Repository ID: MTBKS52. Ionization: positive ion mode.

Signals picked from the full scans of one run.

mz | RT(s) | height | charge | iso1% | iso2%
682.693 | 976 | 4.4e1 | - | - | -
494.465 | 976 | 3.8e1 | - | - | -
744.716 | 976 | 3.4e1 | - | - | -
362.924 | 976 | 2.0e1 | - | - | -
666.684 | 977 | 7.7e1 | - | - | -
103.959 | 977 | 3.6e1 | - | - | -
136.022 | 977 | 3.2e1 | - | - | -
605.576 | 977 | 9.3e1 | - | - | -
647.608 | 977 | 7.9e1 | - | - | -
631.599 | 977 | 7.2e1 | - | - | -
522.504 | 977 | 7.2e1 | - | - | -
506.452 | 977 | 4.8e1 | - | - | -
497.491 | 977 | 3.5e1 | - | - | -
586.524 | 978 | 6.2e1 | - | - | -
600.535 | 978 | 5.8e1 | - | - | -
711.642 | 978 | 3.3e1 | - | - | -
478.459 | 978 | 1.8e1 | - | - | -
523.499 | 978 | 4.6e1 | - | - | -
509.485 | 978 | 4.2e1 | - | - | -
112.514 | 978 | 2.5e1 | - | - | -
652.661 | 979 | 9.3e1 | - | - | -
158.972 | 979 | 4.3e1 | - | - | -
226.960 | 979 | 9.2e1 | - | - | -
599.524 | 979 | 6.2e1 | - | - | -
575.521 | 979 | 6.1e1 | - | - | -
645.615 | 979 | 5.9e1 | - | - | -
136.026 | 979 | 2.9e1 | - | - | -
313.237 | 979 | 2.3e1 | - | - | -
764.683 | 979 | 2.0e1 | - | - | -
170.099 | 979 | 1.8e1 | - | - | -
595.588 | 980 | 8.8e1 | - | - | -
633.602 | 980 | 7.7e1 | - | - | -
642.586 | 980 | 6.4e1 | - | - | -
742.721 | 980 | 2.5e1 | - | - | -
754.716 | 980 | 2.3e1 | - | - | -
489.384 | 980 | 1.7e1 | - | - | -
748.799 | 980 | 1.4e1 | - | - | -
676.671 | 980 | 8.6e1 | - | - | -
140.996 | 980 | 4.2e1 | - | - | -
453.780 | 980 | 2.3e1 | - | - | -
557.565 | 980 | 2.2e1 | - | - | -
560.514 | 981 | 7.3e1 | - | - | -
1003.244 | 981 | 2.8e1 | - | - | -
393.286 | 981 | 2.4e1 | - | - | -
536.512 | 981 | 9.6e1 | - | - | -
638.639 | 981 | 9.2e1 | - | - | -
565.544 | 981 | 6.8e1 | - | - | -
496.481 | 981 | 5.7e1 | - | - | -
584.609 | 981 | 5.0e1 | - | - | -
506.464 | 981 | 4.3e1 | - | - | -
102.088 | 981 | 2.6e1 | - | - | -
644.605 | 982 | 8.7e1 | - | - | -
688.667 | 982 | 6.9e1 | - | - | -
529.503 | 982 | 2.4e1 | - | - | -
526.527 | 982 | 8.3e1 | - | - | -
679.678 | 982 | 6.3e1 | - | - | -
659.603 | 982 | 6.0e1 | - | - | -
586.508 | 982 | 5.0e1 | - | - | -
144.983 | 983 | 8.7e1 | - | - | -
600.524 | 983 | 5.9e1 | - | - | -
629.566 | 983 | 4.3e1 | - | - | -
533.480 | 983 | 4.2e1 | - | - | -
740.694 | 983 | 2.9e1 | - | - | -
664.658 | 983 | 9.2e1 | - | - | -
542.536 | 983 | 5.1e1 | - | - | -
654.562 | 983 | 4.3e1 | - | - | -
468.435 | 983 | 2.5e1 | - | - | -
515.430 | 983 | 1.9e1 | - | - | -
512.510 | 984 | 7.0e1 | - | - | -
711.680 | 984 | 2.9e1 | - | - | -
524.514 | 984 | 9.2e1 | - | - | -
588.548 | 984 | 8.8e1 | - | - | -
569.578 | 984 | 5.7e1 | - | - | -
508.485 | 984 | 5.6e1 | - | - | -
535.494 | 984 | 4.9e1 | - | - | -
547.483 | 984 | 4.3e1 | - | - | -
494.468 | 985 | 4.5e1 | - | - | -
129.990 | 985 | 2.5e1 | - | - | -
469.437 | 985 | 1.7e1 | - | - | -
406.337 | 985 | 8.1e1 | - | - | -
724.681 | 985 | 3.1e1 | - | - | -
136.029 | 985 | 2.8e1 | - | - | -
496.483 | 986 | 5.5e1 | - | - | -
103.958 | 986 | 2.7e1 | - | - | -
145.957 | 986 | 1.8e1 | - | - | -
482.443 | 986 | 4.1e1 | - | - | -
569.570 | 987 | 7.2e1 | - | - | -
656.605 | 987 | 6.2e1 | - | - | -
548.509 | 987 | 8.6e1 | - | - | -
338.341 | 987 | 3.7e1 | - | - | -
141.984 | 987 | 3.3e1 | - | - | -
581.576 | 988 | 8.6e1 | - | - | -
664.677 | 988 | 8.1e1 | - | - | -
540.552 | 988 | 8.0e1 | - | - | -
430.911 | 988 | 4.8e1 | - | - | -
484.479 | 988 | 4.4e1 | - | - | -
631.108 | 988 | 4.1e1 | - | - | -
632.129 | 988 | 3.2e1 | - | - | -
929.244 | 988 | 2.1e1 | - | - | -
591.562 | 988 | 8.3e1 | - | - | -
158.972 | 988 | 5.7e1 | - | - | -
704.682 | 988 | 5.7e1 | - | - | -
643.574 | 988 | 5.4e1 | - | - | -
477.408 | 988 | 2.3e1 | - | - | -
750.499 | 988 | 2.3e1 | - | - | -
786.766 | 988 | 1.6e1 | - | - | -
674.641 | 989 | 9.7e1 | - | - | -
673.629 | 989 | 7.0e1 | - | - | -
560.516 | 989 | 6.9e1 | - | - | -
561.507 | 989 | 5.3e1 | - | - | -
549.494 | 989 | 4.7e1 | - | - | -
526.529 | 989 | 8.1e1 | - | - | -
397.321 | 989 | 7.6e1 | - | - | -
699.652 | 989 | 4.1e1 | - | - | -
103.953 | 989 | 2.6e1 | - | - | -
470.483 | 989 | 2.5e1 | - | - | -
528.418 | 989 | 1.9e1 | - | - | -
581.564 | 990 | 8.5e1 | - | - | -
603.556 | 990 | 8.2e1 | - | - | -
595.580 | 990 | 7.7e1 | - | - | -
670.614 | 990 | 6.1e1 | - | - | -
525.510 | 990 | 4.5e1 | - | - | -
671.588 | 990 | 4.0e1 | - | - | -
1004.256 | 990 | 2.8e1 | - | - | -
140.998 | 990 | 2.4e1 | - | - | -
623.613 | 990 | 8.7e1 | - | - | -
672.632 | 990 | 7.7e1 | - | - | -
637.636 | 990 | 7.0e1 | - | - | -
691.660 | 990 | 5.0e1 | - | - | -
644.614 | 991 | 8.7e1 | - | - | -
688.675 | 991 | 6.9e1 | - | - | -
430.914 | 991 | 4.8e1 | - | - | -
480.455 | 991 | 2.8e1 | - | - | -
102.084 | 991 | 2.2e1 | - | - | -
540.535 | 991 | 8.6e1 | - | - | -
563.521 | 991 | 6.3e1 | - | - | -
521.464 | 991 | 4.0e1 | - | - | -
642.594 | 992 | 6.3e1 | - | - | -
706.700 | 992 | 5.3e1 | - | - | -
482.463 | 992 | 4.6e1 | - | - | -
730.705 | 992 | 4.3e1 | - | - | -
638.208 | 992 | 3.5e1 | - | - | -
129.991 | 992 | 3.4e1 | - | - | -
1005.234 | 992 | 2.6e1 | - | - | -
738.689 | 992 | 2.5e1 | - | - | -
740.686 | 992 | 2.4e1 | - | - | -
186.149 | 992 | 2.1e1 | - | - | -
539.530 | 992 | 6.8e1 | - | - | -
612.616 | 992 | 6.3e1 | - | - | -
663.430 | 993 | 2.0e1 | - | - | -
146.985 | 993 | 4.8e1 | - | - | -
535.488 | 993 | 4.8e1 | - | - | -
170.100 | 993 | 2.0e1 | - | - | -
601.540 | 994 | 5.6e1 | - | - | -
573.505 | 994 | 5.1e1 | - | - | -
705.747 | 994 | 2.9e1 | - | - | -
1005.252 | 994 | 2.5e1 | - | - | -
407.327 | 994 | 2.5e1 | - | - | -
605.570 | 994 | 8.6e1 | - | - | -
430.909 | 994 | 6.4e1 | - | - | -
584.607 | 995 | 5.2e1 | - | - | -
498.488 | 995 | 4.4e1 | - | - | -
688.661 | 995 | 6.7e1 | - | - | -
643.580 | 995 | 5.9e1 | - | - | -
571.483 | 995 | 5.5e1 | - | - | -
149.939 | 995 | 2.1e1 | - | - | -
664.658 | 996 | 8.8e1 | - | - | -
692.683 | 996 | 8.4e1 | - | - | -
521.475 | 996 | 3.8e1 | - | - | -
710.684 | 996 | 3.6e1 | - | - | -
707.610 | 996 | 3.0e1 | - | - | -
452.433 | 996 | 1.3e1 | - | - | -
536.516 | 996 | 9.4e1 | - | - | -
520.485 | 996 | 6.0e1 | - | - | -
698.669 | 996 | 5.3e1 | - | - | -
529.429 | 996 | 5.3e1 | - | - | -
558.477 | 996 | 3.3e1 | - | - | -
544.495 | 996 | 3.3e1 | - | - | -
501.399 | 996 | 2.9e1 | - | - | -
438.389 | 996 | 2.1e1 | - | - | -
607.586 | 997 | 9.0e1 | - | - | -
661.634 | 997 | 6.8e1 | - | - | -
677.647 | 997 | 5.9e1 | - | - | -
531.437 | 997 | 4.5e1 | - | - | -
141.981 | 997 | 1.9e1 | - | - | -
644.604 | 997 | 9.7e1 | - | - | -
602.557 | 997 | 9.1e1 | - | - | -
633.606 | 997 | 8.6e1 | - | - | -
526.520 | 997 | 7.4e1 | - | - | -
522.497 | 997 | 7.3e1 | - | - | -
586.537 | 997 | 5.8e1 | - | - | -
650.657 | 998 | 9.8e1 | - | - | -
652.642 | 998 | 7.3e1 | - | - | -
567.565 | 998 | 7.0e1 | - | - | -
524.507 | 998 | 8.2e1 | - | - | -
496.479 | 998 | 5.9e1 | - | - | -
722.683 | 998 | 4.0e1 | - | - | -
508.475 | 999 | 6.0e1 | - | - | -
657.590 | 999 | 4.9e1 | - | - | -
436.363 | 999 | 3.2e1 | - | - | -
